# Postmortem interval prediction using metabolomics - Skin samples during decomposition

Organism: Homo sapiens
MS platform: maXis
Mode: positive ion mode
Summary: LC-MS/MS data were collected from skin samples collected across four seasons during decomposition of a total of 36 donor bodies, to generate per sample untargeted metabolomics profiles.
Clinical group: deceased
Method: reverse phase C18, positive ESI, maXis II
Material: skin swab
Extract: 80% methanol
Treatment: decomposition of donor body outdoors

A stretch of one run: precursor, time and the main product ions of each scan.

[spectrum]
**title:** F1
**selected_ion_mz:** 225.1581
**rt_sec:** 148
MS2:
97.095, 14
99.047, 10
101.058, 18
105.033, 11
105.072, 18
116.966, 12
139.115, 10
144.106, 16
151.079, 8
151.114, 19
163.117, 22
164.037, 16
166.125, 18
167.110, 17
172.000, 13
181.015, 12
181.032, 21
182.034, 18
183.048, 11
185.038, 10
191.058, 20
206.892, 6
207.145, 100
207.175, 17
208.018, 22
208.146, 18
208.169, 11
209.155, 22

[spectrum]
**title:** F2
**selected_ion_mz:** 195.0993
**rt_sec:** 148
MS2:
91.050, 2
99.063, 6
100.070, 6
105.036, 10
121.061, 8
123.104, 6
135.122, 5
138.092, 7
139.084, 10
177.086, 6
179.109, 5
185.032, 8
190.989, 8
195.099, 100

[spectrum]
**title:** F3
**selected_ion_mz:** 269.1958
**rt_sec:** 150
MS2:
106.028, 2
109.046, 1
112.063, 3
112.087, 18
113.081, 2
125.060, 2
129.128, 1
141.090, 1
149.062, 2
152.074, 1
153.070, 1
166.149, 1
171.102, 2
187.061, 1
189.130, 2
192.118, 2
202.996, 1
206.932, 1
209.078, 1
221.122, 1
245.042, 1
246.023, 1
247.219, 1
250.081, 1
250.104, 3
251.079, 2
252.186, 1
269.196, 100

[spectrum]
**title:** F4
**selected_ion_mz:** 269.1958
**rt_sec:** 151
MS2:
109.065, 8
112.046, 8
112.088, 27
113.079, 5
149.050, 5
158.114, 6
162.058, 7
177.045, 5
183.104, 6
188.112, 6
191.156, 9
195.104, 6
209.059, 7
209.123, 6
211.100, 5
217.130, 5
225.151, 9
227.039, 9
227.139, 5
235.205, 5
241.197, 5
250.103, 5
250.138, 11
251.157, 13
253.096, 6
253.157, 5
267.117, 5
269.196, 100

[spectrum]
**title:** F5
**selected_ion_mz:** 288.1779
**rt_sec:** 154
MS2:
85.067, 11
85.089, 15
99.048, 19
107.066, 10
121.062, 13
125.072, 11
125.101, 15
128.051, 11
128.070, 20
132.097, 11
145.029, 11
163.151, 10
164.113, 13
174.073, 100
175.025, 12
177.046, 11
181.061, 11
181.081, 16
209.118, 13
210.124, 11
211.204, 11
212.170, 18
225.145, 12
243.172, 13
246.126, 10
254.163, 12
255.129, 10
272.171, 14

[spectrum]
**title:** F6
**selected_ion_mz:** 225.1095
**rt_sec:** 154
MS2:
101.066, 6
109.024, 3
113.087, 2
123.078, 4
139.059, 5
141.088, 4
143.106, 3
149.099, 5
162.100, 3
165.120, 3
166.048, 4
183.099, 5
185.025, 3
189.122, 5
195.038, 3
207.045, 4
207.134, 15
208.053, 5
208.103, 2
208.145, 3
209.152, 8
221.032, 3
223.137, 2
225.110, 100

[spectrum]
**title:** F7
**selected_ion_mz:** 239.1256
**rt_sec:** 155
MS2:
105.023, 11
105.041, 23
108.005, 4
109.104, 13
123.096, 13
124.093, 11
136.074, 7
137.125, 13
139.071, 21
163.075, 100
169.078, 12
178.163, 18
179.069, 25
181.086, 9
190.934, 4
191.042, 5
198.988, 7
201.929, 9
205.105, 17
205.129, 11
216.036, 11
220.143, 19
221.111, 13
221.163, 15
223.095, 12
239.124, 73

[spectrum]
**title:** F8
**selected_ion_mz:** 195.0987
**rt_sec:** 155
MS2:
138.065, 14
144.987, 5
165.136, 18
177.093, 13
195.096, 100

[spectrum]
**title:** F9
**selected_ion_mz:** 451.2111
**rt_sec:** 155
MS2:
101.064, 1
104.106, 1
137.022, 1
159.107, 1
165.050, 1
167.063, 1
200.992, 1
201.124, 1
204.092, 1
215.021, 1
227.112, 1
232.085, 1
233.083, 1
265.155, 1
266.112, 2
267.161, 2
279.075, 1
279.110, 2
347.147, 1
359.146, 1
384.201, 1
393.209, 12
394.209, 3
407.186, 1
412.241, 1
419.145, 1
421.287, 1
451.211, 100

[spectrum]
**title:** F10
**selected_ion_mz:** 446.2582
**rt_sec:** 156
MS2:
103.028, 17
132.100, 16
158.161, 12
160.049, 12
175.134, 13
176.093, 12
177.114, 13
178.041, 24
201.123, 12
205.028, 20
210.077, 15
211.099, 12
227.086, 16
227.134, 12
229.080, 15
233.077, 100
234.074, 27
240.056, 16
241.122, 14
249.108, 13
261.094, 15
261.118, 13
300.098, 17
346.902, 14
357.175, 16
429.219, 46
429.243, 45
430.238, 27

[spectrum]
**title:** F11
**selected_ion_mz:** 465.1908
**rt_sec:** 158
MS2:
183.064, 8
186.083, 7
189.103, 7
197.072, 7
203.060, 11
221.083, 9
221.110, 9
229.092, 12
233.081, 7
248.102, 7
250.057, 8
251.128, 7
252.107, 8
253.132, 14
254.148, 10
273.133, 8
274.075, 7
306.099, 7
306.159, 9
313.126, 7
339.119, 8
349.175, 9
387.100, 9
407.188, 24
418.703, 7
446.196, 9
463.193, 17
465.188, 100

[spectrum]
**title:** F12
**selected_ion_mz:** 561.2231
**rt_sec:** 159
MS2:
213.039, 13
231.050, 15
245.079, 3
249.062, 21
261.093, 3
267.112, 3
271.115, 3
272.066, 3
289.054, 5
291.108, 3
303.136, 3
323.117, 3
326.191, 3
337.103, 17
338.099, 6
341.158, 3
365.132, 3
385.144, 4
386.136, 5
387.005, 3
387.135, 100
387.197, 3
388.127, 9
389.138, 8
405.127, 3
405.156, 3
558.322, 3
559.167, 4

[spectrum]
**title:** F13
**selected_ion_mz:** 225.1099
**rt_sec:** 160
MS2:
97.029, 13
97.068, 11
99.043, 25
105.022, 13
105.064, 11
109.033, 11
111.081, 14
118.995, 9
120.981, 10
123.083, 14
123.119, 9
127.120, 9
133.101, 11
149.010, 9
149.092, 9
150.096, 11
151.102, 9
162.017, 12
163.114, 12
166.106, 12
166.124, 9
173.123, 19
195.153, 13
207.131, 17
209.082, 11
209.120, 24
209.155, 49
225.110, 100

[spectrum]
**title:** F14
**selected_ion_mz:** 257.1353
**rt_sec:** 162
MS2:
105.030, 13
111.122, 12
125.054, 10
130.127, 10
150.021, 13
160.991, 11
161.098, 11
173.124, 10
174.100, 9
181.117, 10
196.990, 11
207.062, 13
211.068, 9
212.142, 10
213.113, 10
215.032, 17
215.127, 11
217.075, 16
219.171, 11
221.121, 15
227.101, 11
233.023, 15
234.111, 12
238.115, 12
239.065, 12
239.132, 27
240.132, 12
257.134, 100

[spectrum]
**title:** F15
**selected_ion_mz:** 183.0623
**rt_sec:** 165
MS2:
109.100, 5
111.047, 7
113.968, 6
123.070, 5
125.054, 6
141.043, 10
141.092, 9
145.932, 4
147.961, 8
151.824, 7
155.059, 7
156.136, 11
159.954, 13
159.968, 11
164.108, 8
165.083, 9
166.100, 11
183.060, 100

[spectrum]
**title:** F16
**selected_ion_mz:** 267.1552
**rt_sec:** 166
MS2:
99.082, 4
105.037, 3
112.089, 3
115.039, 3
121.081, 3
128.084, 4
133.026, 3
153.052, 4
169.077, 4
178.093, 3
185.115, 4
187.078, 3
189.042, 3
189.132, 3
200.996, 3
206.109, 3
213.142, 4
222.121, 3
248.154, 4
248.182, 4
249.110, 11
250.121, 3
250.242, 3
251.100, 5
251.236, 3
265.105, 6
265.149, 5
267.156, 100

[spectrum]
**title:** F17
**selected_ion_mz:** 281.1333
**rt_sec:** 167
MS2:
95.083, 2
104.095, 2
123.011, 2
127.031, 2
133.065, 2
147.111, 2
149.130, 2
160.925, 2
162.002, 2
165.086, 2
167.106, 2
167.139, 4
185.159, 2
187.128, 2
198.963, 2
223.089, 2
225.089, 2
245.235, 4
247.138, 3
247.236, 4
261.133, 2
262.156, 4
262.178, 2
263.101, 3
263.179, 4
265.027, 2
279.236, 2
281.136, 100

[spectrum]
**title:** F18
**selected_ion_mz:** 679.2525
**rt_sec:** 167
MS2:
165.077, 2
337.043, 4
337.102, 39
337.165, 3
338.108, 5
339.092, 3
339.114, 4
365.026, 4
365.134, 100
366.132, 21
367.150, 5
381.160, 3

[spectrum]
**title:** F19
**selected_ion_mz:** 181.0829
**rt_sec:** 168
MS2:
113.955, 7
123.038, 15
134.098, 4
134.108, 5
159.949, 3
162.102, 10
162.127, 10
163.072, 8
165.098, 11
175.008, 5
175.034, 11
181.080, 100

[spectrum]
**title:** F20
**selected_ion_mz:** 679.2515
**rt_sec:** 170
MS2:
170.040, 3
235.109, 3
249.103, 3
267.021, 2
267.092, 2
267.121, 5
293.126, 2
328.155, 2
337.004, 3
337.104, 43
337.167, 3
338.110, 15
351.150, 2
351.178, 3
353.150, 3
363.171, 3
365.053, 5
365.133, 100
366.082, 2
366.135, 21
367.139, 3
368.189, 2
441.257, 2
459.096, 3
499.213, 2
658.204, 3
677.225, 2

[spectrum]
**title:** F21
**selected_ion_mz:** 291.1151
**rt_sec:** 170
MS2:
135.124, 18
136.061, 25
138.046, 9
153.080, 14
165.081, 14
171.105, 20
173.051, 13
184.108, 17
195.070, 19
203.074, 13
210.117, 18
217.100, 14
220.110, 12
221.064, 12
230.178, 16
233.069, 12
245.111, 14
251.124, 12
254.160, 12
261.100, 16
273.154, 23
275.071, 28
275.111, 34
283.012, 15
289.090, 19
289.142, 20
289.190, 13
291.118, 100

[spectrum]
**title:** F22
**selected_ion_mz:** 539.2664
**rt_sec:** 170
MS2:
181.054, 53
197.080, 36
199.088, 29
207.117, 34
239.067, 32
249.110, 28
249.989, 31
281.126, 28
283.151, 57
292.139, 37
293.114, 32
297.121, 31
308.160, 28
323.149, 30
324.147, 37
331.177, 28
334.085, 29
337.067, 55
337.106, 51
338.105, 29
343.105, 29
365.131, 35
409.085, 38
428.226, 31
468.190, 30
537.176, 29
537.304, 84
539.269, 100

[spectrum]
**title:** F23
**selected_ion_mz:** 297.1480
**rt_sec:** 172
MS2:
99.082, 37
112.078, 35
113.091, 33
123.041, 36
132.053, 32
133.052, 28
143.105, 42
153.126, 33
189.130, 34
190.074, 28
193.082, 32
214.114, 28
229.026, 59
231.116, 33
235.080, 37
237.116, 34
239.244, 28
251.188, 28
253.139, 33
255.086, 37
261.137, 29
275.227, 38
277.009, 30
278.175, 31
279.136, 100
279.231, 31
295.148, 39
295.186, 39

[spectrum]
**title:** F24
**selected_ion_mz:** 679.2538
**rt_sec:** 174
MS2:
81.040, 2
125.097, 3
175.118, 3
176.106, 2
181.045, 4
185.054, 2
192.106, 3
225.025, 3
284.059, 2
295.080, 3
322.186, 2
323.157, 3
337.034, 3
337.108, 65
338.106, 9
345.101, 3
363.159, 4
363.214, 2
365.026, 4
365.137, 100
366.129, 20
367.137, 3
367.208, 3
369.193, 3
418.125, 2
432.174, 2
459.147, 2
463.107, 2

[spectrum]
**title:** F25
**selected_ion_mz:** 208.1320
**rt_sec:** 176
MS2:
97.991, 8
98.977, 9
99.035, 8
99.081, 21
105.030, 10
109.063, 14
110.102, 9
121.066, 55
122.097, 10
123.080, 25
127.109, 13
133.074, 9
133.101, 9
138.094, 23
149.038, 9
151.067, 9
151.112, 9
157.050, 9
160.078, 13
163.090, 9
167.142, 9
173.133, 14
179.091, 12
191.104, 18
191.139, 18
192.147, 9
194.131, 8
208.130, 100

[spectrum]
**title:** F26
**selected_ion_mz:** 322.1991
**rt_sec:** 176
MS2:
91.041, 67
97.096, 61
116.057, 69
121.045, 100
121.062, 71
121.141, 59
131.047, 70
139.108, 63
145.010, 71
148.113, 51
163.125, 57
164.079, 61
166.125, 64
173.117, 82
175.067, 63
175.105, 59
187.082, 69
220.145, 67
223.172, 55
235.051, 55
237.097, 63
238.140, 70
271.068, 78
280.999, 63
283.110, 73
305.171, 73
306.177, 52
319.130, 86

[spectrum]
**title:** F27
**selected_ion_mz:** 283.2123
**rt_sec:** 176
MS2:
85.098, 37
98.990, 38
99.045, 41
109.101, 59
112.070, 29
112.088, 100
125.020, 36
139.107, 32
147.040, 32
163.059, 43
167.092, 37
170.121, 34
178.171, 37
207.044, 30
223.044, 27
225.214, 31
231.088, 30
247.246, 46
249.149, 32
254.197, 38
259.078, 38
264.081, 26
265.095, 29
265.145, 71
265.257, 78
267.110, 30
267.197, 31
268.064, 35

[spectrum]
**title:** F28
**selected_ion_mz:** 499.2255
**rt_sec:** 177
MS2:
153.040, 4
170.083, 6
181.045, 7
185.109, 15
243.069, 5
244.138, 4
256.090, 6
261.107, 4
263.010, 4
263.097, 4
267.113, 5
267.158, 30
268.156, 5
269.157, 4
284.164, 4
301.105, 4
325.161, 4
334.133, 4
337.102, 100
337.159, 5
338.021, 4
338.112, 15
339.108, 5
339.159, 5
359.037, 5
365.142, 5
385.071, 4
496.288, 4

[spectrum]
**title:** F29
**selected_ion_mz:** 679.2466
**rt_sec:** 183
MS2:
265.110, 2
337.105, 46
338.105, 10
365.135, 100
366.084, 4
366.133, 18

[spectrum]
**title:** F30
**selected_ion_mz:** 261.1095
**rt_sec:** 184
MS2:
95.049, 7
153.129, 2
165.097, 2
167.151, 5
171.083, 2
173.060, 3
180.106, 3
189.133, 3
201.104, 3
206.081, 3
207.128, 2
215.055, 3
217.151, 2
224.127, 2
225.110, 3
225.140, 7
226.158, 3
227.096, 3
227.160, 3
239.085, 4
241.205, 3
242.169, 3
243.095, 2
243.211, 3
245.143, 6
245.232, 3
251.085, 2
261.106, 100

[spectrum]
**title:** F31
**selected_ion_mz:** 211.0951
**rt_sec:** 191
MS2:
95.085, 11
98.983, 11
105.036, 59
107.039, 10
108.091, 8
111.045, 5
122.098, 5
135.114, 6
148.090, 9
148.971, 6
149.060, 100
150.066, 12
154.096, 10
161.001, 5
168.140, 4
173.095, 7
173.975, 4
174.090, 6
175.097, 5
175.138, 7
178.067, 6
179.084, 4
182.118, 8
192.117, 4
193.130, 12
194.191, 3
195.098, 6

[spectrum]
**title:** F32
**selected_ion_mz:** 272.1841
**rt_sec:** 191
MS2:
100.076, 4
101.059, 3
101.080, 4
119.051, 3
155.128, 3
156.100, 3
160.068, 3
166.101, 2
166.122, 2
169.079, 3
172.131, 20
179.048, 3
184.131, 8
192.074, 3
198.144, 3
212.162, 4
224.167, 4
232.054, 3
237.169, 4
238.117, 3
242.184, 3
254.108, 3
254.164, 8
254.210, 19
255.188, 2
256.219, 3
263.060, 3
272.188, 100

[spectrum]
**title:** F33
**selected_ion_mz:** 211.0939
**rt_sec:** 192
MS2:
95.060, 11
98.981, 2
105.033, 39
107.042, 6
123.081, 6
125.077, 4
135.111, 7
148.991, 10
149.031, 20
149.057, 100
150.061, 27
160.986, 3
165.123, 7
167.101, 11
193.097, 8
193.132, 8
193.170, 7
193.200, 5
197.010, 4
197.948, 4

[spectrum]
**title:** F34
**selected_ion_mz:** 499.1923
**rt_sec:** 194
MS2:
149.059, 4
160.988, 3
177.057, 4
197.114, 5
201.047, 5
221.142, 4
223.108, 4
225.146, 4
257.161, 8
261.112, 6
262.118, 4
291.122, 12
291.215, 4
335.216, 4
337.106, 21
338.073, 3
338.115, 8
351.179, 4
404.156, 3
423.208, 4
428.808, 4
435.193, 3
463.278, 4
482.067, 3
497.117, 4
497.194, 5
497.259, 11
499.193, 100

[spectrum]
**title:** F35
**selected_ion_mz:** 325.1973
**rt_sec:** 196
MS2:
105.031, 8
126.088, 7
147.116, 8
159.119, 6
163.112, 8
165.059, 9
169.077, 9
179.100, 7
181.034, 7
191.061, 20
222.077, 13
224.068, 7
235.172, 7
254.148, 11
260.130, 6
265.152, 6
267.149, 6
271.033, 7
272.170, 8
285.074, 13
290.098, 7
295.092, 11
295.117, 7
307.148, 8
307.181, 11
308.230, 8
323.171, 13
325.200, 100

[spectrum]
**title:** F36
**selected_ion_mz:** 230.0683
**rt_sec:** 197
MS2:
97.072, 5
100.995, 5
105.032, 100
106.037, 10
107.036, 6
145.021, 4
149.021, 5
149.057, 44
150.063, 38
151.062, 8
155.071, 4
160.992, 16
163.033, 19
164.018, 5
179.006, 6
181.039, 11
182.999, 8
197.014, 32
198.011, 11
207.030, 7
207.051, 14
208.054, 8
211.101, 15
212.101, 31
213.094, 8
215.021, 65
225.027, 6
230.068, 66

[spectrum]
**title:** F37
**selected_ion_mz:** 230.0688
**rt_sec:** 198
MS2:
88.039, 8
97.064, 9
105.030, 100
106.013, 7
106.035, 8
125.101, 9
129.056, 8
149.063, 29
150.019, 10
150.063, 28
160.972, 6
160.995, 14
163.021, 8
164.003, 8
166.029, 7
179.003, 20
181.038, 16
189.113, 8
197.008, 30
197.992, 7
207.046, 10
211.146, 8
212.096, 34
215.023, 83
217.015, 9
219.995, 7
226.066, 7
230.070, 16

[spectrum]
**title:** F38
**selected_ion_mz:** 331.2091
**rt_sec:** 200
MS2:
96.053, 8
105.031, 9
107.066, 6
119.077, 7
137.091, 6
149.023, 8
149.057, 100
155.109, 8
171.119, 6
172.115, 6
177.097, 5
178.019, 6
180.129, 6
190.078, 5
196.074, 7
233.085, 7
253.181, 9
253.206, 6
273.059, 6
283.004, 7
288.192, 5
293.136, 6
311.153, 7
314.191, 5
315.115, 7
329.108, 6
329.208, 7
331.208, 88

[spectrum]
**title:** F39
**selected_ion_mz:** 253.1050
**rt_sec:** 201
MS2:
95.042, 55
95.057, 56
97.064, 72
105.032, 51
115.081, 55
122.066, 68
140.070, 72
142.110, 52
153.135, 45
163.032, 60
165.030, 47
167.087, 62
169.097, 66
175.108, 48
195.095, 71
207.147, 91
211.044, 54
211.084, 54
222.028, 58
228.958, 46
234.149, 54
235.171, 53
235.204, 56
236.067, 47
236.155, 49
237.221, 55
247.060, 100
251.152, 85

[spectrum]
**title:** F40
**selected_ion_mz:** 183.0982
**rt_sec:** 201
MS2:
95.082, 13
99.075, 3
113.959, 13
115.003, 3
123.080, 13
127.077, 3
137.133, 9
140.954, 12
159.967, 4
160.955, 8
165.092, 27
167.116, 22
183.099, 100

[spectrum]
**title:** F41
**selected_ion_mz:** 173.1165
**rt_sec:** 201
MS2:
82.986, 12
97.100, 7
105.021, 14
105.029, 21
109.096, 14
111.081, 14
127.067, 13
138.982, 9
140.951, 10
149.059, 10
151.981, 10
155.101, 34
156.112, 9
162.005, 12
173.115, 100

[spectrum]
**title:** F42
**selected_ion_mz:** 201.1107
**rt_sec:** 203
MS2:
89.028, 33
101.064, 35
104.068, 25
111.044, 29
114.130, 19
123.081, 27
124.078, 24
127.074, 29
129.047, 28
130.122, 33
137.096, 39
147.069, 24
155.102, 49
183.103, 23
184.017, 12
184.133, 5
201.108, 100

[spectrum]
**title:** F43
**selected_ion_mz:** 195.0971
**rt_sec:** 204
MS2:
95.080, 12
105.036, 18
121.101, 10
125.096, 12
135.127, 20
177.126, 15
179.001, 10
191.047, 9
195.096, 100

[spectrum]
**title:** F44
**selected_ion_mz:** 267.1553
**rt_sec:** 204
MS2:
96.085, 4
109.025, 4
111.069, 5
127.098, 3
153.088, 8
157.086, 4
167.105, 5
173.092, 4
178.978, 4
205.158, 6
209.066, 10
209.125, 3
211.015, 3
215.124, 5
221.011, 3
221.196, 8
231.138, 4
241.070, 4
245.032, 5
249.141, 15
249.199, 4
251.110, 4
251.150, 4
251.177, 4
265.022, 5
265.145, 3
265.200, 5
267.154, 100

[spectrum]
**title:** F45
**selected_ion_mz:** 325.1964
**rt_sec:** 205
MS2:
91.043, 51
93.072, 38
95.080, 43
119.083, 62
121.053, 44
135.082, 46
141.087, 43
151.141, 47
168.038, 44
196.187, 39
228.069, 66
241.071, 42
248.154, 40
257.080, 40
260.170, 58
281.118, 38
291.188, 80
296.993, 42
303.041, 69
305.224, 44
306.120, 55
306.144, 64
306.201, 40
307.192, 55
309.159, 100
309.211, 49
323.072, 38
323.157, 89

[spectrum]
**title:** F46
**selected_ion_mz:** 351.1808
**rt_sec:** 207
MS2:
99.009, 30
173.070, 24
181.052, 21
195.002, 21
198.131, 24
205.083, 30
209.122, 19
219.105, 31
223.136, 21
224.090, 23
235.067, 34
235.097, 22
259.090, 30
277.087, 19
280.114, 24
283.140, 24
297.098, 20
315.092, 20
319.006, 23
332.227, 25
333.126, 23
333.215, 23
335.189, 30
335.233, 22
336.985, 19
343.083, 19
349.164, 92
349.199, 100

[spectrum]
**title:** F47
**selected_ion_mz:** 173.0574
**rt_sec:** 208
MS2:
93.073, 12
99.075, 11
105.036, 19
109.104, 10
113.951, 14
150.010, 23
151.025, 12
154.121, 9
156.033, 10
156.141, 10
173.057, 100

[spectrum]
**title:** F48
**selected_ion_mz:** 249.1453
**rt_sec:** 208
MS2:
98.993, 1
129.055, 5
133.066, 1
164.034, 1
185.069, 1
196.938, 2
197.002, 3
198.075, 1
202.165, 1
204.120, 1
209.054, 1
209.087, 2
216.025, 1
219.067, 1
225.034, 2
230.131, 2
232.036, 1
245.962, 1
249.145, 100

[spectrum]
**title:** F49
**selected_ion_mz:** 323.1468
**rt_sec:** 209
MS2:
123.113, 5
153.115, 5
153.146, 5
159.108, 5
165.086, 4
173.060, 6
178.111, 4
181.084, 4
191.119, 5
194.115, 4
221.111, 4
232.169, 4
251.121, 4
283.265, 5
288.180, 6
289.179, 4
292.146, 4
297.252, 4
303.052, 4
303.162, 9
304.175, 7
305.199, 6
305.239, 6
306.161, 4
307.138, 4
321.127, 8
321.154, 9
323.144, 100

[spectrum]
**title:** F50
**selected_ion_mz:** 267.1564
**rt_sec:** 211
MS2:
125.086, 4
143.077, 5
151.069, 4
165.050, 4
165.090, 7
165.124, 4
167.112, 3
177.123, 3
180.067, 3
191.070, 4
191.134, 4
197.060, 4
203.146, 8
215.019, 4
223.196, 3
224.167, 3
224.189, 5
226.090, 6
231.115, 4
238.104, 4
249.099, 3
249.136, 10
251.199, 4
261.045, 4
261.122, 4
265.107, 6
265.122, 6
267.154, 100

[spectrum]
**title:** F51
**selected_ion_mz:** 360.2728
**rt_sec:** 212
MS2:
91.049, 7
105.034, 22
106.036, 7
144.134, 11
145.134, 8
155.106, 8
163.077, 43
164.085, 13
165.081, 14
170.116, 9
172.134, 13
174.144, 18
198.146, 12
216.157, 26
228.153, 13
229.120, 7
246.107, 7
246.170, 24
258.172, 11
293.218, 13
300.214, 9
311.221, 12
325.169, 10
332.137, 8
342.267, 10
358.189, 8
358.261, 54
360.271, 100
